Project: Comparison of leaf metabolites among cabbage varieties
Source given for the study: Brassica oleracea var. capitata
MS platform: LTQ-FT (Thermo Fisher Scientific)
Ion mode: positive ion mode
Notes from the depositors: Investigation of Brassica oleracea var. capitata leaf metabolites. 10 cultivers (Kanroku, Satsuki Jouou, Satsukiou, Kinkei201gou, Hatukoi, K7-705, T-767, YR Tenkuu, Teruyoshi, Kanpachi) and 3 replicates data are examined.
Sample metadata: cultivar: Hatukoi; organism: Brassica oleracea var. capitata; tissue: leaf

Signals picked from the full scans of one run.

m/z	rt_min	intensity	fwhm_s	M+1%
142.097	20.78	7.8e3	28	-
1146.753	20.83	2.6e4	205	85
309.997	20.83	1.2e4	35	-
819.414	20.83	1.1e4	73	-
613.211	20.83	8.9e3	57	-
811.903	20.97	1.4e4	53	-
198.185	20.97	1.4e4	21	-
224.185	21.05	1.6e4	19	-
612.289	21.08	8.5e3	26	-
839.260	21.11	6.2e4	8	-
1080.356	21.11	3.2e4	8	-
381.035	21.11	2.6e4	22	-
377.032	21.11	1.3e4	310	-
380.037	21.15	1.3e4	30	-
202.090	21.18	3.9e4	11	-
1110.364	21.18	3.1e4	8	63
556.165	21.18	1.7e4	13	-
382.029	21.18	1.6e4	8	-
493.117	21.18	1.3e4	47	-
469.353	21.32	5.3e4	162	-
249.206	21.32	1.5e4	24	-
1119.649	21.32	1.3e4	60	-
199.029	21.36	1.5e4	24	-
198.185	21.36	1.0e4	17	-
503.191	21.39	4.7e4	8	-
224.185	21.39	1.7e4	37	-
309.997	21.39	1.0e4	32	-
249.206	21.46	1.5e4	17	-
239.212	21.46	9.7e3	13	-
382.029	21.51	2.1e4	22	-
294.264	21.51	1.1e4	38	-
469.353	21.55	5.5e4	51	-
267.236	21.55	9.2e3	24	-
811.878	21.55	8.3e3	16	-
198.185	21.58	1.1e4	18	-
391.284	21.58	9.7e3	86	-
446.291	21.65	1.6e4	15	-
640.286	21.65	1.0e4	41	-
212.118	21.68	2.1e4	11	-
541.281	21.68	1.9e4	15	-
812.419	21.68	1.3e4	11	-
833.517	21.68	1.2e4	39	-
376.042	21.73	3.9e4	67	-
610.274	21.73	1.7e4	119	-
1132.736	21.73	1.1e4	39	-
239.211	21.73	7.7e3	51	-
850.544	21.76	1.1e4	28	-
758.250	21.79	3.1e4	6	-
224.185	21.79	2.0e4	13	-
811.902	21.79	1.4e4	19	-
142.097	21.79	1.1e4	52	-
199.029	21.79	9.1e3	15	-
381.035	21.83	2.9e4	34	-
294.264	21.83	1.0e4	33	-
611.215	21.86	1.1e4	13	-
551.351	21.90	2.0e4	17	-
324.207	21.90	1.1e4	50	-
381.035	21.98	2.2e4	11	-
309.997	21.98	1.2e4	13	-
235.184	22.02	1.5e4	17	-
236.186	22.05	9.2e3	78	-
324.207	22.08	9.1e3	27	-
381.035	22.12	2.8e4	11	-
812.422	22.12	1.2e4	15	-
540.603	22.12	8.3e3	18	-
198.185	22.20	1.3e4	13	-
308.000	22.24	1.5e4	97	-
199.029	22.24	1.0e4	40	-
142.097	22.24	8.6e3	33	-
378.039	22.27	4.1e4	94	-
1104.702	22.31	7.8e3	45	-
382.029	22.39	2.3e4	34	-
381.035	22.43	2.7e4	17	-
729.275	22.43	1.5e4	15	-
811.903	22.43	1.0e4	23	-
810.954	22.43	9.2e3	111	-
198.185	22.46	1.6e4	51	-
697.233	22.49	3.4e4	11	-
377.046	22.49	8.0e3	51	-
224.185	22.53	1.4e4	9	-
818.369	22.56	8.2e3	20	-
224.185	22.65	1.9e4	28	-
223.515	22.65	8.7e3	29	-
469.353	22.68	5.6e4	59	-
726.359	22.68	2.0e4	39	-
833.517	22.68	9.5e3	19	-
657.264	22.68	9.2e3	24	-
382.029	22.71	1.9e4	14	-
495.113	22.71	1.5e4	20	-
294.264	22.71	1.2e4	29	-
612.289	22.71	1.0e4	98	-
496.125	22.74	2.7e4	11	-
1495.777	22.74	1.7e4	346	-
199.029	22.74	9.0e3	22	-
381.035	22.77	2.7e4	20	-
309.997	22.77	1.2e4	60	-
540.926	22.77	7.9e3	21	-
391.284	22.82	8.9e3	19	-
239.212	22.82	7.8e3	44	-
142.097	22.86	1.5e4	21	-
